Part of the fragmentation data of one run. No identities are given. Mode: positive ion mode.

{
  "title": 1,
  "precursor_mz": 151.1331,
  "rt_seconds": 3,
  "mz_array": [98.964, 106.066, 110.012, 120.081, 132.004, 133.008, 133.095, 134.096, 135.104, 135.174, 136.107, 151.131],
  "intensity_array": [6.6, 7.0, 6.8, 12.3, 4.8, 6.2, 5.1, 45.1, 100.0, 4.3, 13.7, 27.7]
}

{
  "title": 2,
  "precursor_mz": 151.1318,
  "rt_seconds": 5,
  "mz_array": [104.050, 105.057, 106.067, 115.935, 118.059, 120.082, 121.079, 122.080, 122.107, 132.001, 134.095, 135.104, 135.181, 136.106, 137.116, 148.974, 151.130],
  "intensity_array": [5.2, 4.4, 4.8, 3.4, 4.1, 10.9, 3.6, 4.1, 3.8, 7.5, 51.8, 100.0, 4.6, 22.4, 2.8, 2.9, 38.5]
}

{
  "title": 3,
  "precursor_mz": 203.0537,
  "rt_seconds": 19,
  "mz_array": [100.945, 112.027, 113.032, 114.025, 121.032, 127.026, 131.003, 134.991, 136.929, 147.030, 156.034, 156.965, 156.984, 160.974, 173.001, 179.922, 200.974, 203.054],
  "intensity_array": [12.5, 100.0, 14.4, 12.4, 10.3, 12.0, 22.5, 10.5, 14.2, 10.5, 23.2, 9.8, 10.7, 12.0, 10.8, 10.7, 15.7, 13.4]
}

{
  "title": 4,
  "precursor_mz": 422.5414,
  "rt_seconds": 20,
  "mz_array": [98.969, 100.989, 112.993, 130.999, 137.050, 149.013, 195.972, 251.988, 257.102, 259.028, 265.912, 267.957, 291.937, 321.074, 333.949, 355.947, 377.016, 393.969],
  "intensity_array": [26.8, 27.8, 63.6, 79.4, 30.2, 40.2, 26.8, 33.0, 50.2, 28.7, 29.2, 28.7, 28.2, 32.1, 29.7, 34.4, 100.0, 27.3]
}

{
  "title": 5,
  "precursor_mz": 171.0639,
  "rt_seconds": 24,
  "mz_array": [96.078, 107.959, 116.976, 116.993, 122.058, 124.074, 125.071, 128.950, 128.985, 129.067, 134.060, 135.063, 136.048, 149.012, 150.013, 152.070, 158.916, 171.061],
  "intensity_array": [7.5, 7.4, 8.0, 8.8, 7.5, 10.9, 8.7, 10.4, 8.0, 10.1, 47.4, 8.5, 8.5, 9.6, 8.5, 100.0, 8.0, 51.8]
}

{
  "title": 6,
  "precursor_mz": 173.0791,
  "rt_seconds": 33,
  "mz_array": [112.956, 118.087, 123.067, 125.076, 128.983, 129.934, 130.156, 133.003, 150.010, 155.082, 156.988, 171.145, 173.078],
  "intensity_array": [9.0, 12.5, 12.9, 11.3, 7.9, 14.6, 13.8, 12.1, 5.4, 17.7, 9.6, 10.2, 100.0]
}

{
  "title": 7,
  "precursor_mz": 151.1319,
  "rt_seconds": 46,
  "mz_array": [95.070, 106.061, 107.050, 107.074, 110.009, 111.012, 119.076, 120.078, 121.082, 122.096, 132.006, 134.096, 135.103, 136.108, 137.106, 148.109, 149.104, 151.131],
  "intensity_array": [2.5, 2.9, 6.3, 2.7, 5.0, 2.9, 3.1, 8.6, 2.7, 3.6, 2.9, 29.1, 100.0, 8.6, 2.9, 3.8, 3.8, 10.4]
}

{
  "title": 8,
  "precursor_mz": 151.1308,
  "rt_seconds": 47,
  "mz_array": [96.092, 107.047, 107.068, 109.997, 111.842, 120.081, 122.096, 123.103, 128.985, 129.026, 132.003, 134.095, 135.104, 136.105, 138.117, 143.010, 151.130],
  "intensity_array": [5.8, 6.8, 5.0, 5.3, 3.5, 14.9, 6.6, 7.2, 5.9, 8.5, 11.4, 41.4, 100.0, 20.1, 3.5, 6.3, 25.0]
}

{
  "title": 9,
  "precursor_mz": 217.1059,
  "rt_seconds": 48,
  "mz_array": [119.067, 128.985, 154.037, 154.910, 158.094, 158.981, 163.907, 174.102, 174.986, 177.003, 177.952, 178.989, 182.158, 197.021, 199.999, 215.054, 217.104],
  "intensity_array": [5.8, 5.3, 6.9, 5.4, 7.3, 5.7, 4.0, 4.5, 5.1, 4.5, 6.9, 6.1, 4.3, 6.5, 4.9, 4.7, 100.0]
}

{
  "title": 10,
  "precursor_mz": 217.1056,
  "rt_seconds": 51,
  "mz_array": [126.133, 133.097, 141.099, 141.142, 142.105, 146.964, 151.004, 153.137, 161.104, 169.135, 170.135, 172.005, 174.066, 186.123, 197.136, 200.033, 215.138, 217.105],
  "intensity_array": [18.0, 11.7, 12.0, 11.5, 11.3, 11.7, 11.3, 14.1, 12.4, 43.7, 12.0, 13.3, 11.7, 11.7, 17.6, 12.4, 11.7, 100.0]
}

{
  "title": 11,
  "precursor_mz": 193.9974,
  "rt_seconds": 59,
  "mz_array": [98.063, 100.075, 111.044, 128.940, 128.983, 131.001, 134.973, 136.011, 136.117, 144.067, 146.056, 148.096, 151.121, 161.074, 174.986, 176.030, 182.981, 183.978],
  "intensity_array": [71.8, 77.6, 58.8, 32.9, 43.5, 85.9, 47.1, 43.5, 30.6, 100.0, 55.3, 67.0, 52.9, 72.9, 52.9, 51.8, 42.4, 65.9]
}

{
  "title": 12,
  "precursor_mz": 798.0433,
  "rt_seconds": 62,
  "mz_array": [118.064, 130.063, 157.076, 158.059, 175.085, 176.089, 266.087, 425.972, 517.999, 576.963, 577.972, 588.141, 602.018, 622.024, 623.036, 659.981, 706.311, 750.001],
  "intensity_array": [27.3, 21.2, 52.3, 26.3, 100.0, 22.8, 14.6, 11.3, 12.0, 12.0, 11.7, 10.4, 11.7, 18.0, 14.0, 10.4, 12.6, 12.4]
}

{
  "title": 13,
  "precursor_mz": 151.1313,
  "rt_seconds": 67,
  "mz_array": [90.980, 107.047, 107.070, 118.066, 120.079, 121.034, 125.005, 128.024, 131.998, 134.097, 134.165, 135.104, 135.992, 136.106, 148.113, 149.102, 151.131],
  "intensity_array": [7.7, 5.9, 4.4, 6.8, 6.8, 6.0, 4.7, 7.2, 15.5, 57.4, 3.7, 100.0, 3.4, 12.9, 6.5, 3.0, 25.6]
}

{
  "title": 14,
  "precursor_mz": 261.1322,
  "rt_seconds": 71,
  "mz_array": [107.051, 136.076, 156.938, 173.132, 174.991, 184.946, 186.984, 189.045, 191.138, 205.020, 213.089, 220.115, 220.937, 225.265, 227.012, 241.031, 259.097, 261.132],
  "intensity_array": [9.4, 7.2, 8.7, 5.2, 6.3, 7.3, 7.5, 6.9, 8.8, 7.5, 6.1, 5.7, 6.1, 5.7, 6.4, 8.7, 6.6, 100.0]
}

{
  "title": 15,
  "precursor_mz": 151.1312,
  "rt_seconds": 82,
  "mz_array": [93.069, 106.061, 107.075, 109.073, 117.067, 120.078, 121.075, 122.098, 123.099, 130.959, 132.007, 134.098, 135.105, 136.107, 137.111, 138.091, 149.059, 151.130],
  "intensity_array": [5.2, 5.3, 6.2, 5.1, 4.9, 5.1, 4.8, 7.6, 6.4, 3.6, 7.2, 41.4, 100.0, 18.5, 6.0, 4.8, 7.3, 12.7]
}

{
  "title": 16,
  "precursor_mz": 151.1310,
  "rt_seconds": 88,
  "mz_array": [88.011, 97.994, 105.072, 106.003, 106.061, 110.014, 116.931, 118.061, 118.982, 119.071, 120.079, 132.003, 134.096, 135.104, 136.107, 138.087, 149.010, 151.131],
  "intensity_array": [5.8, 6.3, 7.9, 8.6, 5.5, 9.9, 7.4, 6.9, 8.3, 6.7, 12.7, 12.0, 32.8, 100.0, 16.6, 7.2, 6.9, 21.7]
}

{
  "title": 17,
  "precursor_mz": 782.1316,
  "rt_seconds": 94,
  "mz_array": [103.052, 112.988, 144.079, 145.084, 161.107, 162.108, 164.070, 331.959, 477.979, 515.488, 518.507, 574.123, 613.935, 619.406, 622.024, 632.867, 735.005, 758.948],
  "intensity_array": [9.2, 10.5, 100.0, 15.6, 63.5, 30.2, 10.1, 11.3, 10.1, 10.5, 11.2, 9.8, 10.8, 13.3, 33.9, 9.2, 11.9, 11.0]
}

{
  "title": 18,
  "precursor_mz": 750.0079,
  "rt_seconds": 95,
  "mz_array": [130.159, 131.160, 135.001, 313.921, 322.002, 435.451, 438.858, 519.994, 546.802, 584.926, 591.036, 602.017, 644.002, 672.897, 705.980, 711.695, 712.997, 727.020],
  "intensity_array": [100.0, 11.3, 10.5, 9.2, 11.1, 13.6, 9.2, 9.9, 8.4, 8.8, 8.6, 9.9, 9.8, 11.1, 14.9, 9.2, 9.9, 8.4]
}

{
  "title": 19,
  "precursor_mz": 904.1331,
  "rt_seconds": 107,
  "mz_array": [283.104, 283.209, 284.102, 300.030, 417.682, 442.531, 492.569, 535.004, 541.950, 570.034, 640.872, 644.004, 645.009, 646.023, 656.576, 687.989, 718.625, 791.764],
  "intensity_array": [37.7, 5.9, 12.8, 4.8, 4.9, 6.4, 5.7, 4.6, 5.3, 5.0, 5.7, 100.0, 12.1, 7.1, 4.7, 5.7, 5.4, 5.7]
}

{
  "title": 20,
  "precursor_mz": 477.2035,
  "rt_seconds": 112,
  "mz_array": [136.078, 164.982, 222.039, 235.073, 253.085, 271.092, 272.103, 279.035, 280.097, 281.081, 282.074, 283.103, 284.109, 290.103, 299.088, 299.259, 317.100, 477.197],
  "intensity_array": [6.1, 6.7, 6.9, 9.8, 15.9, 20.3, 6.7, 6.3, 7.3, 47.9, 10.5, 96.7, 21.5, 6.5, 100.0, 6.8, 25.3, 15.0]
}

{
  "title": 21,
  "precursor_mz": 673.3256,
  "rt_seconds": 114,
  "mz_array": [235.076, 253.086, 258.097, 281.079, 282.082, 289.103, 299.090, 300.094, 317.101, 318.108, 410.152, 449.200, 477.199, 478.205, 479.204, 495.211, 496.215, 497.231],
  "intensity_array": [9.0, 6.6, 5.7, 55.3, 21.9, 6.8, 100.0, 22.0, 57.4, 6.7, 7.7, 5.9, 93.8, 21.4, 8.4, 55.9, 9.3, 6.1]
}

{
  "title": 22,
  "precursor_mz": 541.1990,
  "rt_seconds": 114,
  "mz_array": [197.130, 280.097, 283.105, 284.107, 299.069, 300.074, 317.080, 319.083, 335.091, 336.095, 342.042, 345.075, 346.078, 346.158, 349.060, 363.084, 364.089, 541.198],
  "intensity_array": [2.0, 1.7, 100.0, 11.3, 18.9, 2.1, 13.6, 2.0, 15.5, 2.3, 2.1, 28.1, 8.6, 2.6, 2.2, 20.5, 4.3, 1.8]
}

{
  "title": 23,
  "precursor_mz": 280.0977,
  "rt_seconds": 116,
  "mz_array": [107.048, 136.074, 148.001, 162.035, 172.991, 181.026, 199.046, 199.853, 209.977, 211.037, 219.110, 231.030, 243.112, 259.121, 261.121, 271.087, 273.098, 280.094],
  "intensity_array": [18.6, 18.8, 11.3, 13.4, 12.2, 13.4, 13.2, 11.3, 12.4, 14.5, 29.4, 13.6, 11.9, 15.4, 27.5, 23.4, 13.7, 100.0]
}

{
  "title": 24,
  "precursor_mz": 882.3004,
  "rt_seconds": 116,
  "mz_array": [299.070, 315.038, 317.078, 333.049, 334.057, 361.046, 362.064, 363.058, 367.014, 380.081, 381.079, 575.162, 577.149, 620.158, 621.162, 622.177, 623.183, 624.166],
  "intensity_array": [17.1, 17.9, 20.6, 27.0, 16.1, 83.3, 100.0, 30.4, 13.5, 76.0, 30.6, 16.5, 18.5, 16.3, 22.8, 72.4, 27.2, 15.9]
}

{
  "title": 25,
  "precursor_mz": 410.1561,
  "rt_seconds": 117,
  "mz_array": [113.068, 136.076, 155.079, 196.985, 216.077, 247.977, 261.126, 280.097, 281.107, 282.095, 299.070, 317.083, 325.120, 329.105, 335.091, 357.044, 368.094, 395.125],
  "intensity_array": [8.5, 23.4, 8.5, 9.9, 10.3, 9.2, 14.1, 100.0, 9.0, 14.9, 26.4, 19.8, 11.5, 9.2, 20.4, 10.4, 9.2, 8.8]
}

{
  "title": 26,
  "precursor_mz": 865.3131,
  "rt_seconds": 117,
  "mz_array": [299.069, 317.081, 335.094, 345.074, 346.082, 348.079, 349.124, 363.084, 364.090, 365.091, 542.126, 559.184, 561.178, 605.188, 606.193, 607.200, 608.228, 609.188],
  "intensity_array": [29.9, 57.2, 33.0, 75.8, 37.1, 14.8, 9.6, 42.1, 22.9, 16.6, 9.3, 27.9, 9.5, 100.0, 43.1, 11.0, 15.3, 11.4]
}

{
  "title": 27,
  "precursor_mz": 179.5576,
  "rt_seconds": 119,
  "mz_array": [98.936, 107.050, 120.055, 131.999, 137.048, 139.962, 145.055, 146.052, 147.020, 148.059, 150.037, 157.068, 158.029, 159.043, 163.061, 168.048, 177.054, 178.056],
  "intensity_array": [15.1, 28.1, 13.5, 15.4, 14.2, 14.2, 14.2, 18.3, 19.7, 18.8, 36.8, 13.9, 15.4, 18.3, 17.6, 33.2, 100.0, 15.1]
}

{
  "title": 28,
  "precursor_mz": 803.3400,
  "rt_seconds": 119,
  "mz_array": [261.121, 280.094, 283.107, 284.106, 317.085, 345.074, 364.099, 369.114, 406.986, 410.146, 411.164, 452.953, 493.599, 523.608, 540.214, 540.720, 606.198, 725.004],
  "intensity_array": [32.6, 42.8, 100.0, 24.5, 23.6, 17.0, 14.5, 14.1, 13.4, 35.6, 13.1, 13.1, 13.1, 14.3, 15.4, 20.0, 19.7, 13.6]
}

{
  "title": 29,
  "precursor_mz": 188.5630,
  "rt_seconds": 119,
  "mz_array": [107.048, 109.071, 116.022, 118.942, 123.096, 136.011, 145.926, 146.054, 149.119, 150.041, 159.045, 163.940, 168.050, 172.957, 175.004, 177.053, 183.040, 185.122],
  "intensity_array": [33.8, 22.3, 11.3, 12.9, 12.5, 12.9, 11.9, 13.3, 20.9, 19.5, 26.4, 19.9, 88.5, 12.5, 12.1, 100.0, 12.3, 11.5]
}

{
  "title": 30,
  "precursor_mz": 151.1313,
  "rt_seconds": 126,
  "mz_array": [97.994, 107.071, 110.010, 116.935, 119.071, 120.077, 123.096, 132.004, 133.086, 134.097, 135.104, 136.104, 148.110, 151.130],
  "intensity_array": [5.8, 10.3, 13.8, 9.6, 6.9, 16.6, 7.1, 12.5, 8.7, 35.0, 100.0, 7.1, 6.6, 35.5]
}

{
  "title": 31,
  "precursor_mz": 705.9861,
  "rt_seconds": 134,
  "mz_array": [331.916, 355.102, 397.907, 451.442, 457.979, 463.904, 476.987, 489.913, 493.828, 515.949, 517.949, 559.557, 602.022, 603.039, 644.007, 645.014, 677.976, 685.970],
  "intensity_array": [10.6, 10.0, 11.7, 10.2, 10.2, 9.5, 9.6, 9.6, 11.3, 9.8, 19.8, 10.0, 34.0, 11.0, 100.0, 23.8, 9.3, 15.5]
}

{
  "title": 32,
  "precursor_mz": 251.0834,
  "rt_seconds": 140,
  "mz_array": [115.969, 131.007, 132.955, 146.056, 164.096, 176.926, 179.080, 183.029, 185.046, 208.112, 208.138, 208.903, 211.141, 225.979, 226.953, 238.098, 249.115, 251.082],
  "intensity_array": [8.5, 13.2, 9.7, 8.5, 9.3, 9.3, 11.2, 10.1, 11.6, 11.4, 8.5, 10.1, 9.7, 11.4, 9.9, 12.4, 10.5, 100.0]
}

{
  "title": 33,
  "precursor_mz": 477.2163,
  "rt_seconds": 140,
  "mz_array": [155.031, 209.136, 230.906, 249.120, 251.081, 252.082, 253.077, 265.088, 266.941, 267.130, 271.097, 292.079, 303.134, 337.044, 384.055, 390.266, 435.102, 460.054],
  "intensity_array": [5.0, 4.6, 5.0, 5.1, 100.0, 18.8, 10.1, 4.4, 4.9, 4.7, 4.2, 5.1, 5.5, 4.8, 4.8, 4.9, 4.6, 4.4]
}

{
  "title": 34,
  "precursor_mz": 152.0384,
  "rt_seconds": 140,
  "mz_array": [110.014, 112.002, 117.038, 120.080, 121.086, 132.007, 132.080, 134.096, 135.102, 136.107, 144.930, 150.127],
  "intensity_array": [11.5, 9.4, 14.3, 23.3, 23.7, 13.9, 10.8, 52.4, 63.0, 38.9, 10.2, 100.0]
}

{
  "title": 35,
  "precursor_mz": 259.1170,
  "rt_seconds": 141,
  "mz_array": [136.073, 156.017, 156.052, 174.988, 177.957, 178.920, 186.952, 193.003, 201.174, 217.029, 218.991, 219.206, 235.046, 235.086, 236.948, 256.074, 257.251, 259.114],
  "intensity_array": [11.6, 8.4, 8.6, 6.7, 11.8, 12.4, 13.3, 11.2, 12.2, 13.7, 10.1, 11.4, 9.9, 13.7, 11.2, 8.8, 8.6, 100.0]
}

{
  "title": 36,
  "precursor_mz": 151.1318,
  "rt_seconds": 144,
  "mz_array": [107.070, 110.008, 117.066, 121.088, 132.002, 134.096, 135.104, 136.107, 137.059, 142.022, 145.110, 149.073, 151.130],
  "intensity_array": [6.7, 6.8, 4.4, 6.8, 7.5, 23.1, 100.0, 12.7, 3.0, 5.3, 2.6, 4.1, 17.9]
}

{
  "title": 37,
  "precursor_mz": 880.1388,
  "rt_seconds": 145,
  "mz_array": [170.997, 259.116, 260.116, 294.971, 378.878, 386.963, 437.034, 441.021, 448.816, 540.010, 542.543, 584.863, 622.031, 644.015, 674.452, 756.817, 769.058, 782.573],
  "intensity_array": [9.2, 100.0, 13.0, 8.3, 6.5, 7.4, 6.5, 6.9, 10.1, 6.6, 6.5, 7.2, 9.1, 15.4, 7.8, 7.5, 8.0, 7.5]
}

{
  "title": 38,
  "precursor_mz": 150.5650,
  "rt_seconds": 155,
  "mz_array": [57.077, 90.978, 94.066, 106.069, 107.088, 110.023, 120.081, 124.014, 125.054, 132.005, 134.095, 135.104, 135.181, 136.107, 136.831, 137.118, 148.108],
  "intensity_array": [6.7, 5.4, 5.1, 6.1, 6.0, 6.5, 20.5, 6.7, 5.2, 9.4, 20.1, 100.0, 2.5, 12.4, 2.8, 4.7, 4.4]
}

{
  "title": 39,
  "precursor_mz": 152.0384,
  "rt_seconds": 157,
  "mz_array": [95.070, 108.079, 109.077, 110.970, 121.082, 126.026, 127.921, 132.003, 134.068, 134.095, 134.867, 135.017, 135.103, 136.106, 143.027, 150.127, 150.176],
  "intensity_array": [5.8, 6.9, 7.7, 5.9, 7.0, 6.7, 4.7, 6.7, 5.0, 12.8, 2.6, 6.1, 61.5, 20.4, 5.9, 100.0, 2.8]
}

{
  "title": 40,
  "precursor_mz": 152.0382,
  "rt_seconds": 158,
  "mz_array": [90.907, 107.074, 110.010, 110.081, 120.081, 121.084, 131.975, 132.001, 134.096, 135.102, 136.107, 136.936, 137.118, 137.879, 146.049, 150.127, 152.040],
  "intensity_array": [6.2, 6.5, 7.0, 3.9, 5.5, 6.1, 4.1, 12.6, 26.5, 52.1, 12.0, 7.8, 6.8, 3.7, 6.8, 100.0, 5.3]
}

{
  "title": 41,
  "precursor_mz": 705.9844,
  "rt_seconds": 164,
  "mz_array": [325.005, 330.992, 333.978, 377.075, 393.975, 406.039, 435.974, 437.030, 456.000, 465.912, 538.004, 546.072, 602.019, 644.004, 645.910, 665.037, 700.869, 705.979],
  "intensity_array": [10.5, 11.3, 9.8, 13.3, 13.9, 9.4, 10.2, 9.8, 9.6, 11.3, 10.7, 12.6, 20.0, 100.0, 12.0, 9.6, 12.4, 12.0]
}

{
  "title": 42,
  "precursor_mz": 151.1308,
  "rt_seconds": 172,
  "mz_array": [104.015, 104.046, 106.004, 107.082, 111.090, 115.960, 116.061, 120.079, 122.093, 126.108, 132.000, 134.008, 134.096, 135.103, 136.018, 136.112, 139.052, 151.130],
  "intensity_array": [5.1, 7.5, 6.1, 5.0, 6.8, 4.2, 5.4, 14.3, 6.0, 6.7, 17.4, 5.3, 39.7, 100.0, 5.5, 17.7, 7.5, 30.4]
}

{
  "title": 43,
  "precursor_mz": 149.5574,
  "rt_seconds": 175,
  "mz_array": [97.013, 99.013, 106.002, 108.083, 109.087, 115.049, 118.068, 120.081, 128.004, 130.966, 132.003, 134.097, 134.938, 135.104, 135.904, 136.107, 143.060],
  "intensity_array": [10.0, 12.4, 10.7, 7.5, 6.6, 8.5, 6.1, 13.2, 7.4, 5.2, 9.9, 52.7, 7.1, 100.0, 6.9, 16.8, 12.1]
}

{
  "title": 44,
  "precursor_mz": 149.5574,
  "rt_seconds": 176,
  "mz_array": [88.013, 103.056, 107.070, 108.077, 110.976, 116.065, 118.063, 120.081, 122.093, 123.054, 124.010, 127.026, 134.095, 134.116, 135.103, 136.109, 136.136, 137.060],
  "intensity_array": [8.3, 6.0, 7.9, 6.0, 5.2, 7.4, 5.3, 10.8, 6.0, 6.7, 5.1, 6.8, 44.5, 5.6, 100.0, 11.0, 5.5, 5.4]
}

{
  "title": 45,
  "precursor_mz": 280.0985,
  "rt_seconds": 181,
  "mz_array": [119.041, 120.082, 128.042, 141.163, 159.009, 169.070, 170.097, 181.158, 209.110, 210.121, 221.110, 237.101, 240.006, 245.223, 250.093, 265.096, 266.096, 271.067],
  "intensity_array": [17.6, 18.5, 18.2, 16.2, 20.2, 21.4, 31.2, 16.5, 33.8, 16.5, 19.1, 100.0, 16.5, 17.6, 19.4, 43.4, 20.8, 16.8]
}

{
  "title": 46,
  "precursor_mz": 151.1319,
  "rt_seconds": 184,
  "mz_array": [88.008, 105.031, 114.998, 120.083, 132.007, 133.091, 134.096, 135.104, 136.108, 137.164, 138.070, 149.110, 149.137, 151.131],
  "intensity_array": [5.4, 5.3, 6.5, 10.6, 28.7, 8.3, 24.7, 100.0, 13.3, 5.0, 9.6, 5.4, 5.4, 43.1]
}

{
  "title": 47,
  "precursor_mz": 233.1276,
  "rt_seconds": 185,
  "mz_array": [96.937, 163.078, 193.990, 197.097, 207.177, 216.091, 231.076, 233.124],
  "intensity_array": [10.3, 11.6, 12.1, 12.3, 4.1, 9.1, 10.1, 100.0]
}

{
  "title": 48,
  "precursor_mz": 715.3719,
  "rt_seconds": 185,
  "mz_array": [249.090, 267.099, 285.109, 295.095, 296.098, 303.124, 313.106, 314.109, 331.117, 332.119, 477.240, 505.230, 506.235, 507.236, 508.243, 509.220, 523.242, 524.243],
  "intensity_array": [2.9, 10.0, 7.5, 73.5, 10.4, 3.5, 100.0, 16.7, 55.9, 16.6, 4.4, 71.5, 33.1, 7.3, 2.4, 3.1, 28.1, 14.3]
}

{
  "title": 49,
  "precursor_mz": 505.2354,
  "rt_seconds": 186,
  "mz_array": [149.032, 211.147, 249.086, 250.095, 267.098, 267.173, 270.092, 285.111, 293.169, 295.096, 296.098, 297.097, 297.132, 303.126, 313.105, 314.106, 331.116, 332.118],
  "intensity_array": [6.1, 6.5, 14.5, 9.0, 14.1, 6.0, 6.5, 25.3, 6.9, 74.1, 8.5, 10.0, 7.0, 29.3, 100.0, 9.3, 44.3, 10.3]
}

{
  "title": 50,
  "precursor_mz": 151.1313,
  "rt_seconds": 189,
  "mz_array": [103.055, 106.004, 106.065, 107.072, 108.044, 109.006, 112.006, 120.079, 121.084, 122.091, 132.000, 134.097, 135.104, 136.104, 137.109, 137.169, 149.120, 151.128],
  "intensity_array": [8.6, 6.3, 8.0, 9.5, 9.5, 8.7, 6.6, 18.2, 8.7, 8.1, 9.0, 43.1, 100.0, 16.8, 7.8, 5.4, 15.0, 30.9]
}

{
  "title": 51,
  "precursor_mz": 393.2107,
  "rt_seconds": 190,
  "mz_array": [149.023, 177.056, 197.002, 247.945, 271.107, 308.934, 311.164, 318.963, 320.080, 327.255, 329.065, 344.343, 345.049, 348.020, 348.103, 351.246, 373.959, 393.208],
  "intensity_array": [6.4, 5.1, 5.7, 6.4, 5.6, 7.2, 8.7, 5.9, 5.1, 5.4, 5.2, 5.9, 6.0, 6.7, 8.9, 5.9, 7.7, 100.0]
}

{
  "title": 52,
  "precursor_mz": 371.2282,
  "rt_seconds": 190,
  "mz_array": [177.113, 195.132, 226.075, 248.984, 251.124, 279.983, 305.050, 309.978, 312.020, 313.936, 318.993, 329.001, 330.988, 342.021, 349.001, 352.811, 354.939, 358.000],
  "intensity_array": [90.1, 51.2, 56.2, 58.7, 54.5, 49.6, 51.2, 71.9, 55.4, 75.2, 65.3, 50.4, 75.2, 48.8, 100.0, 62.0, 57.0, 57.9]
}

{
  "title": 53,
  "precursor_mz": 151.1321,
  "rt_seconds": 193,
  "mz_array": [107.051, 108.079, 119.058, 120.081, 122.098, 126.993, 132.001, 133.013, 134.095, 135.104, 135.909, 136.111, 149.061, 149.122, 151.130],
  "intensity_array": [7.5, 6.0, 5.7, 14.3, 9.3, 9.6, 27.8, 12.7, 67.8, 100.0, 6.4, 16.5, 8.5, 9.8, 19.0]
}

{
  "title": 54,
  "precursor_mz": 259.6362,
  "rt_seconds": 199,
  "mz_array": [148.006, 155.113, 165.135, 178.133, 197.027, 206.093, 207.039, 211.145, 212.134, 218.056, 230.113, 241.114, 248.126, 248.742, 249.087, 249.109, 253.092, 257.132],
  "intensity_array": [12.8, 13.2, 23.9, 12.1, 12.1, 13.6, 23.7, 18.5, 16.5, 13.6, 29.6, 12.3, 100.0, 19.5, 17.7, 15.8, 13.0, 88.9]
}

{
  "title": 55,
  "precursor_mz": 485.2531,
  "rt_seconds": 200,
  "mz_array": [131.003, 138.131, 162.030, 227.116, 255.107, 256.109, 259.099, 273.057, 275.113, 293.126, 296.168, 372.173, 373.170, 463.403, 465.244, 466.247, 483.256, 485.249],
  "intensity_array": [13.0, 12.1, 27.3, 12.1, 16.3, 13.0, 12.3, 13.0, 24.3, 34.4, 15.8, 17.9, 11.9, 11.9, 37.6, 17.2, 92.5, 100.0]
}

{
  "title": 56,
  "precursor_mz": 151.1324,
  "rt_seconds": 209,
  "mz_array": [91.059, 94.080, 105.065, 120.081, 121.082, 123.065, 128.951, 130.998, 132.005, 134.095, 135.103, 136.108, 137.069, 137.127, 148.115, 148.979, 149.061, 151.129],
  "intensity_array": [12.1, 10.5, 11.6, 15.2, 6.7, 8.4, 7.1, 8.3, 14.9, 22.4, 100.0, 39.7, 5.1, 6.4, 6.5, 7.8, 8.3, 43.5]
}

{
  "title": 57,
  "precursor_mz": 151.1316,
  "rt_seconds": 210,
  "mz_array": [105.045, 112.954, 120.081, 122.087, 132.011, 133.081, 134.094, 134.825, 135.104, 136.104, 148.047, 148.115, 151.132],
  "intensity_array": [7.7, 6.9, 15.9, 6.5, 11.7, 7.7, 64.7, 5.2, 100.0, 12.5, 3.7, 8.2, 24.6]
}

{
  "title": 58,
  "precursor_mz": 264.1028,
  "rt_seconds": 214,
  "mz_array": [91.054, 103.058, 124.043, 130.966, 140.141, 143.072, 145.019, 151.046, 160.045, 172.109, 176.064, 199.062, 205.052, 218.118, 227.199, 245.133, 256.071, 264.102],
  "intensity_array": [14.1, 6.7, 7.4, 7.2, 6.7, 6.5, 6.6, 8.2, 7.6, 6.7, 8.4, 16.3, 7.0, 7.8, 7.2, 16.1, 7.6, 100.0]
}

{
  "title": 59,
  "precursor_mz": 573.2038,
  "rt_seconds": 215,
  "mz_array": [159.009, 278.002, 283.073, 284.076, 301.085, 301.135, 302.085, 319.099, 320.095, 329.078, 330.086, 332.079, 344.073, 347.091, 453.049, 520.006, 526.121, 573.203],
  "intensity_array": [9.9, 12.5, 53.8, 25.2, 96.2, 12.5, 10.8, 34.9, 25.0, 100.0, 33.2, 10.2, 10.1, 36.1, 12.0, 12.0, 10.2, 9.9]
}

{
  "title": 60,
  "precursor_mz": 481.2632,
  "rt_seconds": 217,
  "mz_array": [125.020, 194.110, 215.028, 230.921, 278.975, 287.972, 312.815, 342.842, 370.844, 387.182, 394.979, 408.911, 460.541, 463.069, 463.943, 478.027, 478.562, 481.260],
  "intensity_array": [4.7, 7.0, 5.0, 4.1, 7.2, 7.3, 3.4, 4.7, 4.3, 7.9, 4.7, 6.9, 5.9, 4.0, 4.7, 4.1, 6.7, 100.0]
}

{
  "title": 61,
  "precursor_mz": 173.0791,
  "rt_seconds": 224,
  "mz_array": [88.953, 91.052, 107.062, 120.047, 125.064, 130.067, 131.003, 135.100, 138.059, 140.056, 142.044, 144.038, 151.047, 160.051, 161.046, 162.050, 169.057, 173.080],
  "intensity_array": [10.0, 11.2, 10.4, 12.8, 9.2, 10.1, 12.8, 11.2, 30.8, 11.2, 12.2, 10.4, 23.7, 100.0, 10.4, 10.9, 36.6, 9.5]
}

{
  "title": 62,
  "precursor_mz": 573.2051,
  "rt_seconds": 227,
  "mz_array": [264.106, 283.074, 284.073, 285.071, 287.098, 301.086, 302.095, 319.097, 320.102, 327.223, 329.079, 330.082, 331.085, 331.166, 347.088, 348.097, 452.551, 527.193],
  "intensity_array": [11.3, 64.1, 16.4, 8.7, 7.3, 86.0, 22.0, 51.5, 9.9, 9.3, 100.0, 19.5, 8.4, 8.7, 45.3, 8.9, 21.1, 28.9]
}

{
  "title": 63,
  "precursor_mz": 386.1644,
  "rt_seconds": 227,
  "mz_array": [151.043, 154.074, 160.050, 228.072, 264.100, 265.101, 283.076, 284.075, 301.086, 317.061, 318.056, 319.094, 320.105, 329.070, 345.055, 346.067, 347.073, 364.080],
  "intensity_array": [9.8, 9.2, 8.0, 10.8, 100.0, 18.0, 28.9, 9.2, 27.9, 8.9, 7.5, 17.0, 8.0, 13.2, 28.4, 21.6, 10.5, 10.3]
}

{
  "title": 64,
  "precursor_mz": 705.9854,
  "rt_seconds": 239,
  "mz_array": [271.110, 306.961, 368.977, 396.083, 450.061, 473.006, 497.196, 511.151, 517.556, 540.978, 602.019, 602.996, 620.968, 622.040, 643.823, 644.007, 644.998, 703.337],
  "intensity_array": [12.8, 13.1, 13.1, 15.8, 15.2, 13.7, 15.2, 13.4, 16.1, 22.0, 18.5, 16.7, 13.7, 20.8, 20.8, 100.0, 20.5, 19.0]
}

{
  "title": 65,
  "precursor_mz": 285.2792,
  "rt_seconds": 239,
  "mz_array": [118.066, 125.096, 130.065, 131.068, 131.107, 132.079, 134.057, 140.045, 146.126, 153.063, 153.132, 155.086, 159.091, 170.055, 187.170, 194.001, 200.092, 266.065],
  "intensity_array": [4.7, 4.8, 100.0, 27.9, 5.2, 18.2, 4.9, 5.6, 5.4, 6.1, 5.2, 5.1, 9.9, 5.1, 6.1, 6.2, 4.7, 6.5]
}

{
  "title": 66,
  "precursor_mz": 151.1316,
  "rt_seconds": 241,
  "mz_array": [104.044, 110.056, 119.078, 120.080, 122.091, 131.007, 132.001, 134.095, 134.936, 135.104, 136.106, 136.141, 138.087, 138.996, 146.035, 148.109, 149.059, 151.131],
  "intensity_array": [8.8, 6.8, 6.8, 29.9, 5.2, 4.4, 6.5, 30.9, 9.1, 100.0, 24.4, 3.8, 5.0, 7.3, 7.6, 5.0, 6.5, 33.4]
}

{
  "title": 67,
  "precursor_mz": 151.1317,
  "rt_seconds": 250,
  "mz_array": [102.967, 103.054, 107.073, 119.049, 119.069, 120.080, 128.994, 132.006, 134.096, 134.941, 135.104, 136.111, 136.141, 141.927, 149.151, 151.132],
  "intensity_array": [5.3, 5.3, 9.7, 8.5, 6.6, 16.5, 5.2, 14.9, 32.3, 4.4, 100.0, 24.6, 4.8, 2.9, 4.2, 47.9]
}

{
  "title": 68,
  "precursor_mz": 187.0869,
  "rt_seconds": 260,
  "mz_array": [91.057, 116.985, 127.089, 132.041, 132.080, 134.052, 140.042, 141.056, 144.068, 150.057, 152.050, 159.090, 160.070, 163.052, 172.066, 179.920, 181.946, 187.085],
  "intensity_array": [15.5, 13.4, 11.8, 14.2, 13.6, 13.0, 13.6, 12.4, 14.4, 12.8, 14.2, 21.8, 12.0, 11.8, 13.4, 14.8, 12.4, 100.0]
}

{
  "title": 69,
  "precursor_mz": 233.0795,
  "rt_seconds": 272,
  "mz_array": [103.056, 117.060, 149.098, 157.075, 158.926, 160.968, 163.070, 164.913, 180.933, 187.946, 189.039, 191.990, 192.946, 193.990, 207.089, 210.944, 211.121, 233.077],
  "intensity_array": [7.4, 4.7, 6.6, 7.2, 4.7, 4.9, 6.2, 5.7, 5.9, 4.4, 6.9, 5.3, 4.9, 5.7, 6.5, 5.0, 6.1, 100.0]
}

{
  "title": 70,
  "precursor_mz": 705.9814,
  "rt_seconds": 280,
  "mz_array": [184.073, 224.930, 368.006, 479.015, 480.820, 532.875, 575.516, 581.996, 589.474, 594.083, 605.238, 615.899, 622.025, 623.035, 644.012, 645.010, 667.010, 677.997],
  "intensity_array": [12.0, 9.4, 15.5, 9.4, 9.2, 8.8, 12.5, 18.8, 11.2, 10.7, 10.3, 10.9, 13.6, 8.8, 100.0, 23.4, 9.2, 9.6]
}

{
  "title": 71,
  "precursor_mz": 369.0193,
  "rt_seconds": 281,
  "mz_array": [120.979, 129.959, 131.968, 144.091, 187.025, 189.042, 194.002, 258.059, 266.929, 299.982, 337.998, 339.992, 349.014, 353.952, 358.004],
  "intensity_array": [51.5, 62.6, 49.5, 54.5, 51.5, 59.6, 55.6, 71.7, 50.5, 54.5, 58.6, 73.7, 100.0, 50.5, 70.7]
}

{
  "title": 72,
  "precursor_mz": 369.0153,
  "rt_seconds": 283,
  "mz_array": [100.973, 174.047, 198.188, 229.919, 243.922, 250.065, 283.106, 287.017, 287.945, 292.022, 298.904, 307.954, 319.991, 341.241, 347.000, 349.002, 353.103, 358.007],
  "intensity_array": [33.3, 32.2, 28.7, 33.9, 30.5, 38.5, 32.2, 30.5, 39.1, 33.9, 28.7, 29.9, 32.8, 37.4, 35.6, 100.0, 40.8, 66.1]
}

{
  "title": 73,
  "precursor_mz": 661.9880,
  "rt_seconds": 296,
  "mz_array": [493.108, 509.115, 531.581, 540.006, 568.885, 574.028, 582.018, 591.147, 602.046, 603.071, 603.956, 623.040, 640.012, 641.000, 643.041, 651.030, 659.701, 659.981],
  "intensity_array": [13.2, 8.5, 12.1, 8.4, 7.8, 10.3, 8.9, 7.8, 10.7, 9.8, 10.3, 8.9, 9.6, 11.4, 8.0, 8.7, 8.2, 100.0]
}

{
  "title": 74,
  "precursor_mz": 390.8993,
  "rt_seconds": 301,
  "mz_array": [142.951, 165.012, 171.059, 181.997, 221.043, 241.922, 290.130, 317.989, 328.982, 329.957, 339.013, 339.997, 340.179, 346.933, 348.997, 350.002, 369.990, 389.153],
  "intensity_array": [64.2, 65.3, 63.1, 75.8, 64.2, 68.4, 64.2, 72.6, 64.2, 61.0, 72.6, 62.1, 64.2, 77.9, 68.4, 70.5, 66.3, 100.0]
}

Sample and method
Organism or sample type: Streptococcus pneumoniae
Acquired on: maXis
Material: biofilm extract
Title: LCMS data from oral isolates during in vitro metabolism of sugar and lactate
